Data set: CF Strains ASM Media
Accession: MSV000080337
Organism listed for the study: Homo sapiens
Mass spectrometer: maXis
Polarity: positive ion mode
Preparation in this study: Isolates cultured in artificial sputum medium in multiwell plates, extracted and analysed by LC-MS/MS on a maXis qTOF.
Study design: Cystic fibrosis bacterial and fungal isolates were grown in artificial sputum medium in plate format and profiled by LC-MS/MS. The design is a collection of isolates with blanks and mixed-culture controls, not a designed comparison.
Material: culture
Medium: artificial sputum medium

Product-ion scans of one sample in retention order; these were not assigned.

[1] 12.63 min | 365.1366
182.974   1000
193.072   844
291.181   734
325.322   891

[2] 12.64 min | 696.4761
131.032   108
131.088   104
157.010   85
194.896   121
205.086   117
210.112   125
212.093   85
241.153   113
283.274   115
284.255   92
311.289   110
341.193   92
369.352   117
370.694   123
383.319   106
414.766   96
429.283   87
445.395   100
453.355   100
479.306   85
495.575   90
534.334   88
560.502   1000
560.596   156
561.503   300
622.034   102
628.974   98
694.599   106

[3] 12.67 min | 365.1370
66.904   727
85.078   935
113.075   649
140.143   818
149.019   714
181.080   948
184.172   624
192.158   636
231.068   740
242.136   649
267.053   455
275.074   520
283.244   1000
296.298   662
315.805   390
363.161   455
363.379   584

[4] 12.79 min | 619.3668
137.065   316
161.935   216
178.941   161
230.926   158
251.972   172
254.290   178
296.945   161
331.114   181
332.952   193
351.966   158
353.965   184
373.969   175
399.176   187
415.978   388
420.197   164
455.998   236
475.994   244
477.984   213
501.251   167
506.431   167
537.411   161
540.010   1000
541.015   201
558.023   293
558.071   250
601.527   244
617.406   201
619.366   825

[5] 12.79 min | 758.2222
147.075   149
150.135   130
157.130   166
167.054   130
184.073   1000
203.127   156
209.022   139
239.095   130
242.282   197
243.289   141
271.129   149
299.060   211
355.075   257
356.076   137
415.043   130
416.022   139
418.247   168
429.083   166
460.972   170
497.276   139
528.981   146
550.501   156
601.561   130
687.430   144
687.593   141
697.477   194
699.459   141
756.482   144

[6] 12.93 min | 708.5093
97.061   136
184.072   157
185.075   130
189.070   125
255.292   130
260.171   172
301.152   128
320.207   134
365.271   141
392.255   128
410.203   132
473.721   130
478.322   157
495.262   443
496.271   327
551.332   1000
552.324   309
584.001   181
607.391   935
608.388   394
609.394   128
625.393   128
639.493   286
640.486   197
641.469   157
663.450   269
664.452   427
665.458   273

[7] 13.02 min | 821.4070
87.046   122
153.840   101
156.137   248
157.127   126
158.098   96
158.155   116
159.200   103
162.097   150
165.110   126
233.170   116
269.250   113
437.182   94
490.226   101
525.307   101
563.369   99
572.354   92
629.004   113
664.448   88
684.925   88
685.435   1000
685.622   109
686.436   458
686.581   101
687.440   156
688.462   150
701.405   92
726.501   109
818.654   107

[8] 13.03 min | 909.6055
88.048   101
107.966   78
120.963   64
124.088   587
125.094   123
140.089   68
218.178   69
239.745   64
242.283   163
243.120   139
243.170   68
243.293   66
245.103   208
245.141   69
245.960   69
246.099   168
246.148   68
247.120   120
247.167   1000
247.248   74
248.164   275
249.152   91
249.984   69
553.350   85
612.138   64
620.419   68
685.433   194
874.671   71

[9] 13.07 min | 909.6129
92.032   64
124.088   261
141.902   60
230.147   65
241.209   66
242.130   61
242.282   183
243.126   66
243.936   152
243.958   61
244.104   56
244.225   56
245.098   111
246.241   92
247.166   1000
248.170   178
249.152   55
251.128   78
315.183   77
379.735   85
489.284   61
553.329   59
608.394   84
620.963   60
663.536   54
685.432   153
686.441   138
704.460   57

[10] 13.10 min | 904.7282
124.090   270
164.016   86
240.109   107
240.950   86
241.102   180
241.177   88
242.113   88
242.283   1000
242.969   234
243.080   94
243.288   281
245.037   93
245.101   94
245.728   120
246.177   109
247.167   385
305.987   89
314.034   89
496.278   104
514.217   94
601.200   93
607.382   127
617.508   89
663.448   270
664.448   148
664.486   91
685.420   128
865.313   114

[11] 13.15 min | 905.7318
57.934   60
92.104   48
124.087   402
125.092   80
164.007   46
167.178   49
206.139   70
240.231   50
241.176   53
242.285   1000
243.287   180
246.147   64
247.167   972
248.173   149
286.985   47
287.236   48
379.654   48
393.962   48
495.269   56
607.394   193
608.488   48
609.388   50
627.516   58
663.458   240
664.450   82
737.462   49
850.661   57
905.726   58

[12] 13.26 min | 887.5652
93.070   155
138.049   146
168.017   143
184.072   132
231.782   159
237.228   129
254.826   141
283.020   503
285.023   134
287.239   150
290.120   148
311.259   1000
312.257   146
325.273   866
326.276   159
339.309   136
353.298   134
400.778   201
434.746   136
552.504   206
606.552   187
628.566   143
630.613   136
666.479   150
725.561   136
867.619   148
884.552   185
887.572   238

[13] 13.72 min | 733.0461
115.036   144
140.074   78
184.074   64
241.054   60
365.898   70
377.014   138
403.380   69
452.940   76
493.355   72
501.962   98
539.349   64
547.891   73
554.958   74
594.273   73
598.395   62
602.272   60
605.246   78
607.263   60
607.792   117
622.033   103
623.067   78
623.148   73
638.988   109
642.581   69
644.012   1000
645.002   132
656.584   78
659.827   86

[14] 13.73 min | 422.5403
112.994   102
116.982   102
131.002   1000
135.006   110
149.010   466
154.010   113
167.024   371
177.993   99
202.108   199
218.898   102
222.118   94
223.049   115
247.026   90
280.953   105
286.939   122
290.933   113
313.889   99
339.006   113
350.009   102
353.185   103
357.202   128
366.431   95
371.896   115
377.008   100
378.929   95
394.151   112
397.021   105
420.232   112

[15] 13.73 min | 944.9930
140.074   274
237.043   300
328.880   221
344.918   221
402.207   421
461.090   263
484.380   232
523.149   258
594.501   384
604.430   295
622.021   695
627.269   363
649.726   232
674.770   242
686.798   221
711.145   289
722.348   326
731.458   279
736.839   289
769.989   353
799.704   305
802.703   226
805.070   258
834.735   326
836.815   232
853.726   226
921.989   342
944.993   1000

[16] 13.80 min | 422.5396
101.021   161
131.001   1000
149.011   388
150.018   179
153.003   142
163.111   148
167.023   150
179.974   156
205.977   156
219.174   172
222.014   177
231.972   190
245.148   161
281.930   198
283.140   142
286.902   166
303.863   156
309.862   148
314.241   142
332.970   172
352.886   145
355.197   164
356.206   158
357.209   198
359.206   182
376.013   174
385.208   169
393.228   145

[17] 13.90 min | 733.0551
112.039   107
115.034   176
130.999   76
167.016   101
194.940   78
204.087   91
222.056   69
256.972   73
373.758   69
374.919   86
377.016   162
379.014   66
386.032   66
397.029   109
399.354   85
484.021   107
490.846   70
506.135   69
527.751   68
612.447   97
640.995   85
643.761   68
644.010   1000
645.009   176
645.179   70
648.561   80
648.657   76
673.784   73

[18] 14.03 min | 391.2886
72.945   133
130.085   93
149.025   1000
150.032   143
151.021   108
153.012   121
174.989   80
195.017   80
233.856   78
240.934   78
241.869   100
242.946   125
248.029   125
257.906   101
259.120   90
271.095   81
274.912   80
283.120   103
292.831   80
307.137   88
309.149   91
310.191   86
311.165   121
328.188   86
329.188   93
345.192   100
362.322   103
374.974   80
